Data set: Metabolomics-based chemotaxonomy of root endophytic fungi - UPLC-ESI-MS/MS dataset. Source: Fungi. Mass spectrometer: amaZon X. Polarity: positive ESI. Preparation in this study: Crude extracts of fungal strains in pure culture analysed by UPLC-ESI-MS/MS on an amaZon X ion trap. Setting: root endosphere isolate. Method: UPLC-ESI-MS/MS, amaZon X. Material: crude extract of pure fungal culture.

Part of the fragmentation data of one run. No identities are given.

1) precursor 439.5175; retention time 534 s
```text
mz 173.0449 intens 4;
mz 191.0403 intens 4;
mz 227.0875 intens 5;
mz 245.1353 intens 3;
mz 259.0760 intens 3;
mz 267.1215 intens 6;
mz 281.1398 intens 6;
mz 283.1404 intens 20;
mz 284.1747 intens 4;
mz 285.1537 intens 16;
mz 286.1748 intens 6;
mz 295.1229 intens 5;
mz 311.2147 intens 5;
mz 335.2413 intens 6;
mz 363.1538 intens 4;
mz 364.2347 intens 4;
mz 365.2219 intens 6;
mz 375.2331 intens 4;
mz 381.2325 intens 11;
mz 382.2508 intens 4;
mz 393.2409 intens 12;
mz 394.2695 intens 5;
mz 403.2381 intens 21;
mz 404.1880 intens 7;
mz 405.2768 intens 4;
mz 421.2268 intens 100;
mz 422.2461 intens 25;
mz 423.2449 intens 5
```

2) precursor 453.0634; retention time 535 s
```text
mz 247.1836 intens 11;
mz 250.1633 intens 8;
mz 251.1155 intens 9;
mz 263.0970 intens 8;
mz 277.0612 intens 52;
mz 278.0941 intens 10;
mz 279.1226 intens 21;
mz 280.0516 intens 8;
mz 281.0833 intens 10;
mz 291.0012 intens 11;
mz 295.0772 intens 8;
mz 297.0820 intens 18;
mz 307.1588 intens 8;
mz 323.1152 intens 8;
mz 379.2508 intens 10;
mz 387.1927 intens 10;
mz 405.2133 intens 41;
mz 406.2206 intens 20;
mz 407.2604 intens 12;
mz 415.1907 intens 17;
mz 417.2370 intens 28;
mz 423.2445 intens 85;
mz 424.2303 intens 33;
mz 425.2588 intens 12;
mz 433.1886 intens 100;
mz 434.1793 intens 48;
mz 435.1796 intens 77;
mz 436.3029 intens 42
```

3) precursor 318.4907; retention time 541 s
```text
mz 265.2184 intens 7;
mz 270.2526 intens 4;
mz 282.2435 intens 47;
mz 283.2832 intens 12;
mz 300.2698 intens 100;
mz 301.2899 intens 15
```

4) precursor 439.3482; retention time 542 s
```text
mz 171.0665 intens 5;
mz 243.0995 intens 6;
mz 267.1393 intens 5;
mz 279.1941 intens 7;
mz 281.1082 intens 9;
mz 283.1131 intens 14;
mz 284.1772 intens 6;
mz 285.1415 intens 12;
mz 295.2291 intens 7;
mz 296.1068 intens 7;
mz 297.0590 intens 7;
mz 323.1844 intens 5;
mz 335.1885 intens 5;
mz 351.1591 intens 10;
mz 365.2283 intens 6;
mz 375.1973 intens 5;
mz 391.1372 intens 6;
mz 392.2568 intens 7;
mz 393.2661 intens 13;
mz 402.2587 intens 5;
mz 403.2103 intens 17;
mz 409.2104 intens 6;
mz 410.1937 intens 5;
mz 419.2769 intens 10;
mz 420.2645 intens 32;
mz 421.2335 intens 100;
mz 422.2341 intens 22;
mz 423.2459 intens 15
```

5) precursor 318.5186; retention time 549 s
```text
mz 107.1080 intens 5;
mz 135.1544 intens 11;
mz 136.9594 intens 2;
mz 148.9949 intens 3;
mz 161.1466 intens 3;
mz 177.0652 intens 2;
mz 191.1253 intens 4;
mz 227.1243 intens 6;
mz 249.0882 intens 3;
mz 252.1854 intens 3;
mz 259.1943 intens 3;
mz 263.1381 intens 2;
mz 264.2605 intens 4;
mz 265.2426 intens 15;
mz 270.2285 intens 2;
mz 272.1157 intens 2;
mz 281.1878 intens 2;
mz 282.2755 intens 64;
mz 283.2986 intens 9;
mz 299.2008 intens 4;
mz 300.2580 intens 100;
mz 301.3324 intens 12;
mz 301.9592 intens 2
```

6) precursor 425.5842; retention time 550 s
```text
mz 171.0502 intens 15;
mz 191.0456 intens 12;
mz 211.1812 intens 10;
mz 231.0764 intens 8;
mz 243.1298 intens 10;
mz 245.1185 intens 17;
mz 257.0492 intens 8;
mz 267.1808 intens 14;
mz 269.1490 intens 25;
mz 283.1708 intens 14;
mz 285.1154 intens 39;
mz 286.0960 intens 9;
mz 313.1905 intens 42;
mz 314.1945 intens 9;
mz 319.2484 intens 8;
mz 325.1520 intens 9;
mz 327.2098 intens 33;
mz 337.1628 intens 12;
mz 349.2186 intens 15;
mz 367.2031 intens 38;
mz 389.2335 intens 59;
mz 390.2404 intens 14;
mz 395.2465 intens 46;
mz 396.2425 intens 12;
mz 406.2540 intens 11;
mz 407.2609 intens 100;
mz 408.2411 intens 33;
mz 409.1959 intens 16
```

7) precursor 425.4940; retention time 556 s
```text
mz 171.0804 intens 24;
mz 177.1808 intens 5;
mz 179.0690 intens 4;
mz 249.1055 intens 10;
mz 265.1862 intens 8;
mz 283.1750 intens 8;
mz 285.1602 intens 6;
mz 305.1781 intens 6;
mz 306.1829 intens 5;
mz 309.1685 intens 4;
mz 313.1866 intens 6;
mz 319.1917 intens 21;
mz 320.1957 intens 6;
mz 327.2095 intens 4;
mz 333.2385 intens 5;
mz 337.1451 intens 6;
mz 361.2824 intens 5;
mz 367.2146 intens 5;
mz 388.2675 intens 4;
mz 389.2766 intens 100;
mz 390.2674 intens 31;
mz 395.2811 intens 5;
mz 396.2441 intens 26;
mz 405.2697 intens 6;
mz 406.2369 intens 7;
mz 407.2669 intens 45;
mz 408.2704 intens 16;
mz 409.2394 intens 7
```

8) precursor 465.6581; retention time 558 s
```text
mz 174.0960 intens 10;
mz 205.0316 intens 14;
mz 233.0462 intens 33;
mz 245.1136 intens 14;
mz 251.1294 intens 14;
mz 252.2048 intens 10;
mz 253.1707 intens 18;
mz 265.0549 intens 12;
mz 292.0538 intens 21;
mz 303.1670 intens 16;
mz 325.1980 intens 14;
mz 330.0521 intens 21;
mz 331.0822 intens 10;
mz 348.0552 intens 10;
mz 355.1183 intens 10;
mz 403.2002 intens 16;
mz 405.2493 intens 10;
mz 407.1956 intens 17;
mz 421.1184 intens 11;
mz 423.2211 intens 26;
mz 425.0772 intens 16;
mz 436.1432 intens 13;
mz 446.2541 intens 38;
mz 446.7648 intens 10;
mz 447.2147 intens 100;
mz 448.1392 intens 63;
mz 449.1816 intens 34;
mz 455.7870 intens 15
```

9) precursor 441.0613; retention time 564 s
```text
mz 187.1189 intens 6;
mz 211.0259 intens 12;
mz 229.0806 intens 34;
mz 275.1104 intens 9;
mz 283.1036 intens 7;
mz 284.1516 intens 6;
mz 299.1237 intens 7;
mz 307.2432 intens 8;
mz 325.2320 intens 11;
mz 351.1505 intens 8;
mz 356.3183 intens 21;
mz 363.1282 intens 8;
mz 375.2202 intens 7;
mz 377.2635 intens 16;
mz 378.2617 intens 8;
mz 387.2289 intens 6;
mz 393.2557 intens 22;
mz 394.1958 intens 8;
mz 395.2196 intens 33;
mz 396.3478 intens 10;
mz 403.2414 intens 8;
mz 405.2399 intens 32;
mz 406.2359 intens 17;
mz 411.1726 intens 16;
mz 421.2534 intens 67;
mz 422.2508 intens 21;
mz 423.2312 intens 100;
mz 424.2766 intens 35
```

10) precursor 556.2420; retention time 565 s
```text
mz 243.1469 intens 13;
mz 245.0139 intens 14;
mz 271.0880 intens 20;
mz 272.0599 intens 11;
mz 273.0656 intens 14;
mz 318.2872 intens 13;
mz 399.1805 intens 11;
mz 425.2457 intens 12;
mz 431.0957 intens 19;
mz 445.0263 intens 11;
mz 451.1463 intens 21;
mz 452.2520 intens 11;
mz 492.2286 intens 15;
mz 495.2198 intens 26;
mz 510.1433 intens 15;
mz 511.2056 intens 19;
mz 513.1348 intens 13;
mz 514.8318 intens 12;
mz 519.2083 intens 15;
mz 521.2007 intens 26;
mz 525.0989 intens 12;
mz 528.2029 intens 14;
mz 536.3062 intens 41;
mz 537.0524 intens 22;
mz 537.2742 intens 18;
mz 538.1242 intens 65;
mz 538.4781 intens 15;
mz 539.2322 intens 100
```

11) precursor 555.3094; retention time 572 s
```text
mz 243.0490 intens 24;
mz 244.0207 intens 5;
mz 245.0618 intens 7;
mz 267.1562 intens 3;
mz 271.0541 intens 100;
mz 272.0414 intens 11;
mz 273.1084 intens 9;
mz 289.0460 intens 7;
mz 320.1501 intens 4;
mz 330.3423 intens 6;
mz 415.1984 intens 3;
mz 425.1737 intens 4;
mz 438.0518 intens 5;
mz 441.2527 intens 5;
mz 451.1143 intens 42;
mz 452.1205 intens 10;
mz 492.1258 intens 3;
mz 509.1437 intens 9;
mz 510.0873 intens 4;
mz 510.4510 intens 3;
mz 518.2673 intens 3;
mz 520.1618 intens 5;
mz 521.2103 intens 3;
mz 536.2579 intens 13;
mz 536.4512 intens 3;
mz 536.9788 intens 6;
mz 538.1611 intens 7;
mz 539.2013 intens 9
```

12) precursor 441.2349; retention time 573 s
```text
mz 229.0767 intens 10;
mz 241.0705 intens 12;
mz 245.1008 intens 10;
mz 251.1253 intens 9;
mz 253.1595 intens 11;
mz 261.1270 intens 11;
mz 263.1480 intens 9;
mz 279.1833 intens 10;
mz 281.0780 intens 27;
mz 283.1168 intens 10;
mz 299.0939 intens 19;
mz 311.1635 intens 9;
mz 315.0950 intens 13;
mz 317.1182 intens 23;
mz 325.1417 intens 9;
mz 335.1723 intens 10;
mz 339.1480 intens 8;
mz 363.2192 intens 9;
mz 381.1811 intens 12;
mz 393.2542 intens 15;
mz 395.3135 intens 11;
mz 403.2030 intens 22;
mz 404.2303 intens 10;
mz 405.2444 intens 31;
mz 421.2090 intens 74;
mz 422.2199 intens 40;
mz 423.2133 intens 100;
mz 424.2629 intens 32
```
